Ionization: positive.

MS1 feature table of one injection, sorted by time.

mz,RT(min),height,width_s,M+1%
171.991,6.01,1.5e1,3,-
128.956,6.05,5.7e1,5,-
719.179,6.05,2.5e1,4,-
469.082,6.05,8.1e1,3,-
632.123,6.05,2.4e1,4,-
102.019,6.05,2.2e1,10,-
641.145,6.05,1.7e1,4,-
111.992,6.06,2.3e1,7,-
719.156,6.07,2.2e1,7,-
115.967,6.08,1.5e1,3,-
827.207,6.09,2.9e1,3,-
169.977,6.09,1.4e1,5,-
527.123,6.10,4.6e1,4,-
711.141,6.12,3.1e1,5,-
182.967,6.12,1.5e1,6,-
139.988,6.12,1.4e1,3,-
111.988,6.16,2.0e1,9,-
171.992,6.16,1.5e1,5,-
158.003,6.17,4.0e1,18,-
128.953,6.18,4.8e1,8,-
141.962,6.19,4.1e1,11,-
100.511,6.22,1.4e1,10,-
100.515,6.22,1.5e1,5,-
660.142,6.24,2.1e1,5,-
102.014,6.24,1.5e1,4,-
186.954,6.27,3.6e1,7,-
169.976,6.27,1.8e1,6,-
690.168,6.28,6.4e1,4,-
110.022,6.28,2.1e1,13,-
331.071,6.30,4.7e1,6,-
479.104,6.30,1.9e1,3,-
215.159,6.31,1.7e1,3,-
394.222,6.31,1.4e1,4,-
431.116,6.33,5.2e1,5,-
895.188,6.33,2.3e1,4,-
115.968,6.33,2.0e1,5,-
100.515,6.33,1.6e1,8,-
161.131,6.33,5.2e1,3,-
401.143,6.33,2.6e1,5,-
344.196,6.34,1.5e1,4,-
612.126,6.35,1.9e1,2,-
141.961,6.38,4.1e1,10,-
110.025,6.38,2.0e1,5,-
111.990,6.39,2.2e1,10,-
111.023,6.40,6.0e1,67,-
158.005,6.41,3.6e1,12,-
158.004,6.44,3.6e1,15,-
186.955,6.47,4.1e1,27,-
112.019,6.47,3.2e1,32,-
730.157,6.48,2.4e1,5,-
405.096,6.49,2.9e1,3,-
115.967,6.49,2.0e1,7,-
166.091,6.49,1.4e1,5,-
110.021,6.50,2.1e1,9,-
102.020,6.52,2.1e1,15,-
112.962,6.55,1.4e1,4,-
100.517,6.56,1.5e1,13,-
141.964,6.59,4.7e1,15,-
128.955,6.60,5.6e1,32,-
130.012,6.60,2.0e1,20,-
169.980,6.61,1.8e1,5,-
159.966,6.63,1.5e1,16,-
111.025,6.64,6.8e1,11,-
110.022,6.66,2.0e1,34,-
111.991,6.68,2.2e1,6,-
112.019,6.69,2.7e1,4,-
130.008,6.69,1.8e1,8,-
100.512,6.71,1.4e1,26,-
156.967,6.71,1.4e1,7,-
102.019,6.75,2.2e1,4,-
158.004,6.76,3.5e1,13,-
115.970,6.76,1.8e1,6,-
112.021,6.80,2.8e1,5,-
128.956,6.83,5.0e1,5,-
141.966,6.84,4.2e1,5,-
130.970,6.85,6.6e1,59,-
112.018,6.86,2.9e1,9,-
139.989,6.87,1.6e1,4,-
113.968,6.88,6.7e1,43,-
112.961,6.88,1.6e1,5,-
102.020,6.89,1.7e1,10,-
115.973,6.90,1.5e1,5,-
128.951,6.91,5.0e1,8,-
111.990,6.91,2.4e1,11,-
112.967,6.91,1.5e1,7,-
139.993,6.94,1.6e1,4,-
154.984,6.95,2.5e1,5,-
285.157,6.99,1.8e1,4,-
156.969,6.99,1.5e1,3,-
113.970,7.00,5.5e1,4,-
157.999,7.01,2.8e1,3,-
329.053,7.01,1.6e1,4,-
130.971,7.02,6.2e1,3,-
158.004,7.04,3.6e1,3,-
102.018,7.07,1.6e1,11,-
113.971,7.09,5.1e1,6,-
714.012,7.09,4.4e1,6,56
330.057,7.09,3.8e1,5,-
712.170,7.10,5.7e1,3,-
257.185,7.11,4.2e1,3,-
374.272,7.11,4.1e1,3,-
128.954,7.13,4.7e1,3,-
235.161,7.13,3.0e1,4,-
196.138,7.13,2.2e1,3,-
213.147,7.14,3.4e1,5,-
171.105,7.15,2.0e1,7,-
177.125,7.17,3.5e1,7,-
235.165,7.17,3.2e1,5,-
346.248,7.17,3.0e1,4,-
159.119,7.18,3.7e1,6,-
498.122,7.18,1.7e1,3,-
163.036,7.18,1.4e1,5,-
385.131,7.19,5.8e1,9,-
709.316,7.19,2.4e1,4,-
716.321,7.19,2.4e1,5,-
266.052,7.20,7.6e1,5,-
149.134,7.20,6.0e1,8,-
679.386,7.20,5.8e1,8,-
307.074,7.20,4.3e1,8,-
367.161,7.20,4.0e1,3,-
311.206,7.20,3.3e1,6,-
708.323,7.20,2.7e1,5,-
1091.399,7.20,1.5e1,5,-
133.106,7.20,2.5e1,5,-
363.153,7.20,1.5e1,5,-
661.230,7.22,1.9e1,5,-
557.132,7.23,4.2e1,3,-
660.101,7.23,1.4e1,4,-
158.005,7.25,3.1e1,3,-
111.986,7.26,2.3e1,8,-
186.959,7.26,4.4e1,10,-
110.025,7.26,1.5e1,6,-
115.972,7.29,2.0e1,9,-
141.963,7.30,4.3e1,7,-
112.021,7.30,3.1e1,28,-
130.971,7.31,6.6e1,20,-
659.089,7.31,4.3e1,10,-
130.013,7.31,1.9e1,14,-
130.011,7.33,1.9e1,7,-
241.884,7.33,1.5e1,5,-
158.004,7.34,3.4e1,3,-
112.965,7.34,1.7e1,4,-
102.017,7.36,1.5e1,4,-
159.964,7.37,1.4e1,8,-
141.963,7.37,4.3e1,14,-
110.021,7.37,1.9e1,12,-
186.955,7.38,3.9e1,9,-
112.022,7.38,3.7e1,5,-
112.019,7.42,3.1e1,4,-
158.000,7.42,3.6e1,5,-
100.514,7.44,1.6e1,8,-
130.012,7.48,1.9e1,5,-
128.955,7.48,5.6e1,25,-
112.022,7.49,3.4e1,10,-
110.023,7.51,2.2e1,10,-
720.340,7.52,1.8e1,4,-
278.210,7.53,4.4e1,5,-
369.190,7.53,2.4e1,4,-
167.146,7.53,1.6e1,4,-
165.127,7.54,5.7e1,9,-
716.343,7.55,5.1e1,3,-
111.990,7.55,2.5e1,14,-
821.137,7.56,1.5e1,4,-
612.256,7.57,5.2e1,3,-
323.073,7.57,3.4e1,4,-
147.117,7.58,4.9e1,5,-
613.257,7.58,4.4e1,5,-
366.126,7.59,6.2e1,3,-
367.139,7.59,2.2e1,2,-
278.215,7.60,4.9e1,6,-
159.118,7.62,3.9e1,11,-
213.147,7.63,5.0e1,5,-
389.145,7.63,3.5e1,9,-
105.072,7.63,1.8e1,4,-
213.143,7.64,6.7e1,10,-
683.413,7.64,4.6e1,6,-
426.147,7.64,2.4e1,8,-
720.365,7.64,2.3e1,5,-
133.105,7.64,5.3e1,11,-
177.129,7.64,4.6e1,9,-
119.092,7.64,3.2e1,3,-
720.350,7.64,2.6e1,4,59
198.156,7.64,2.1e1,6,-
151.109,7.64,2.0e1,5,-
387.149,7.65,6.4e1,9,-
376.287,7.65,5.0e1,8,-
107.091,7.65,1.6e1,8,-
135.120,7.66,4.2e1,11,-
167.143,7.66,3.3e1,5,-
141.959,7.66,2.7e1,10,-
162.135,7.67,4.8e1,6,-
227.119,7.67,1.9e1,3,-
271.075,7.70,7.4e1,3,-
162.137,7.70,5.2e1,6,-
121.107,7.70,2.6e1,10,-
137.133,7.71,4.1e1,10,-
110.023,7.71,1.7e1,5,-
453.253,7.72,7.9e1,4,-
119.089,7.72,4.3e1,6,-
485.219,7.73,6.7e1,5,-
130.972,7.73,4.5e1,4,-
237.139,7.74,5.3e1,10,-
484.219,7.74,5.2e1,3,-
487.214,7.74,3.7e1,3,-
130.009,7.74,1.5e1,8,-
749.253,7.75,2.4e1,5,-
198.152,7.75,2.7e1,6,-
105.076,7.75,1.9e1,7,-
112.964,7.78,1.5e1,3,-
139.991,7.81,1.5e1,6,-
141.962,7.81,3.3e1,4,-
100.512,7.82,1.6e1,7,-
128.957,7.83,5.6e1,7,-
154.991,7.83,1.6e1,5,-
115.971,7.84,2.1e1,9,-
171.996,7.84,1.6e1,4,-
158.002,7.86,3.7e1,11,-
102.021,7.87,2.0e1,7,-
186.958,7.88,3.9e1,14,-
169.981,7.88,2.0e1,6,-
111.990,7.89,2.4e1,11,-
110.021,7.94,2.1e1,12,-
128.956,7.95,4.6e1,7,-
130.970,7.96,5.8e1,24,-
111.986,7.96,2.5e1,8,-
186.953,7.97,3.6e1,5,-
184.987,7.97,1.6e1,5,-
113.968,8.00,7.6e1,85,-
110.024,8.01,2.6e1,20,-
139.991,8.02,1.8e1,17,-
159.966,8.03,1.6e1,4,-
110.020,8.06,2.3e1,7,-
467.262,8.08,1.4e1,5,-
128.956,8.08,5.5e1,37,-
169.978,8.08,2.2e1,18,-
100.516,8.12,1.4e1,7,-
158.001,8.15,2.8e1,8,-
159.966,8.16,1.7e1,6,-
130.018,8.17,1.9e1,6,-
186.957,8.19,4.0e1,10,-
111.991,8.21,2.0e1,9,-
100.514,8.21,1.5e1,3,-
154.987,8.23,1.7e1,5,-
250.169,8.23,1.4e1,12,-
130.970,8.25,6.6e1,80,-
228.193,8.28,5.6e1,12,-
100.511,8.29,1.5e1,5,-
171.992,8.30,1.8e1,19,-
158.002,8.33,3.1e1,4,-
169.981,8.34,1.4e1,6,-
182.971,8.35,1.7e1,5,-
154.988,8.38,2.1e1,5,-
130.011,8.41,1.9e1,22,-
139.999,8.41,1.5e1,3,-
186.958,8.41,4.4e1,8,-
100.511,8.42,1.6e1,4,-
158.004,8.43,3.3e1,9,-
100.516,8.46,1.9e1,3,-
111.527,8.46,1.4e1,7,-
100.512,8.50,1.9e1,7,-
169.986,8.52,1.5e1,3,-
115.970,8.52,2.2e1,18,-
110.023,8.56,2.9e1,22,-
324.210,8.57,1.5e1,5,-
102.019,8.57,1.5e1,2,-
449.240,8.57,1.4e1,6,-
265.100,8.57,4.1e1,6,-
467.237,8.61,1.8e1,5,-
141.964,8.62,4.6e1,22,-
241.885,8.63,1.5e1,4,-
114.977,8.67,2.0e1,4,-
182.984,8.67,1.4e1,3,-
154.995,8.68,1.8e1,7,-
139.992,8.71,2.0e1,6,-
265.101,8.73,2.5e1,7,-
110.021,8.74,2.5e1,10,-
241.878,8.74,2.0e1,8,-
111.987,8.75,1.9e1,5,-
128.953,8.76,5.4e1,8,-
143.967,8.76,1.5e1,6,-
154.991,8.77,1.8e1,5,-
169.975,8.79,2.2e1,10,-
171.999,8.80,1.4e1,4,-
100.514,8.81,2.2e1,26,-
130.010,8.83,2.2e1,4,-
139.992,8.85,1.6e1,4,-
288.285,8.85,1.9e1,5,-
111.990,8.86,1.6e1,4,-
467.251,8.87,2.1e1,12,-
186.957,8.89,4.3e1,26,-
241.876,8.89,1.6e1,5,-
111.525,8.89,1.4e1,11,-
159.964,8.90,1.6e1,5,-
102.021,8.93,1.4e1,6,-
158.002,8.95,3.1e1,4,-
467.243,8.96,1.9e1,4,-
184.988,8.97,1.6e1,2,-
474.222,8.98,5.4e1,2,-
105.075,9.00,6.2e1,19,-
128.955,9.01,5.2e1,22,-
130.015,9.03,2.0e1,5,-
449.241,9.03,1.6e1,4,-
369.156,9.06,1.4e1,7,-
419.203,9.07,4.4e1,8,-
141.963,9.07,4.2e1,7,-
143.962,9.08,1.6e1,6,-
130.008,9.09,1.6e1,3,-
404.190,9.12,3.9e1,5,-
466.191,9.12,2.3e1,11,-
434.221,9.12,1.6e1,4,-
790.319,9.13,1.4e1,7,-
474.224,9.14,4.2e1,16,-
419.210,9.14,3.6e1,4,-
141.961,9.17,4.5e1,7,-
110.024,9.18,2.7e1,17,-
115.968,9.18,1.9e1,9,-
130.009,9.18,1.7e1,13,-
475.219,9.18,1.6e1,4,-
241.877,9.19,1.7e1,11,-
169.979,9.21,1.6e1,7,-
186.955,9.23,4.4e1,7,-
101.075,9.23,1.4e1,5,-
433.220,9.23,6.4e1,5,-
404.184,9.23,3.8e1,9,-
100.513,9.23,1.9e1,10,-
790.309,9.23,1.8e1,6,-
130.972,9.24,4.9e1,7,-
425.120,9.24,3.4e1,7,-
128.957,9.25,4.6e1,5,-
466.202,9.25,2.7e1,3,-
121.069,9.26,3.6e1,16,-
389.170,9.26,3.0e1,6,-
111.991,9.27,1.9e1,8,-
143.964,9.28,1.8e1,3,-
154.996,9.28,1.7e1,6,-
112.964,9.28,1.5e1,5,-
113.969,9.32,6.1e1,49,-
110.024,9.32,2.4e1,6,-
141.964,9.33,4.2e1,6,-
288.279,9.34,3.1e1,2,-
141.961,9.34,3.4e1,5,-
139.992,9.34,2.1e1,4,-
182.975,9.34,1.7e1,6,-
130.013,9.37,2.8e1,7,-
111.987,9.37,1.8e1,3,-
115.968,9.37,1.6e1,4,-
100.514,9.39,1.8e1,10,-
128.956,9.39,5.3e1,27,-
169.976,9.40,1.9e1,5,-
143.962,9.41,1.5e1,9,-
110.022,9.42,3.2e1,53,-
141.966,9.45,5.1e1,9,-
186.957,9.49,4.2e1,4,-
113.967,9.50,5.4e1,10,-
100.512,9.50,1.7e1,7,-
241.880,9.53,1.5e1,11,-
143.958,9.53,1.4e1,5,-
111.988,9.54,2.3e1,10,-
241.874,9.54,1.6e1,7,-
130.010,9.55,1.8e1,4,-
139.988,9.56,2.2e1,6,-
275.192,9.56,1.4e1,3,-
141.961,9.58,3.8e1,7,-
158.007,9.60,2.6e1,5,-
169.980,9.61,1.8e1,4,-
182.967,9.63,1.8e1,6,-
154.984,9.67,1.7e1,5,-
141.968,9.67,4.4e1,4,-
139.985,9.67,2.6e1,4,-
130.973,9.72,5.0e1,4,-
158.002,9.72,2.9e1,12,-
141.961,9.78,3.5e1,3,-
115.970,9.78,2.3e1,14,-
183.079,9.80,4.3e1,22,-
141.965,9.81,4.1e1,6,-
111.525,9.83,1.8e1,31,-
128.956,9.86,4.1e1,33,-
143.963,9.87,1.9e1,20,-
154.995,9.88,2.3e1,6,-
186.956,9.89,3.6e1,17,-
158.006,9.89,3.6e1,4,-
115.970,9.89,2.1e1,19,-
241.885,9.89,1.4e1,5,-
460.239,9.90,3.5e1,4,-
111.989,9.92,1.9e1,14,-
113.021,9.92,1.5e1,5,-
141.962,9.94,4.3e1,10,-
461.245,9.94,1.6e1,10,-
460.248,9.96,3.8e1,13,-
446.226,9.99,2.0e1,7,-
130.016,10.00,1.7e1,6,-
113.969,10.02,5.7e1,10,-
100.514,10.02,2.7e1,27,-
130.010,10.02,1.8e1,6,-
415.193,10.03,2.9e1,11,-
139.991,10.04,3.0e1,24,-
165.986,10.04,1.4e1,5,-
158.004,10.05,3.2e1,12,-
111.526,10.05,2.3e1,6,-
113.970,10.07,4.6e1,11,-
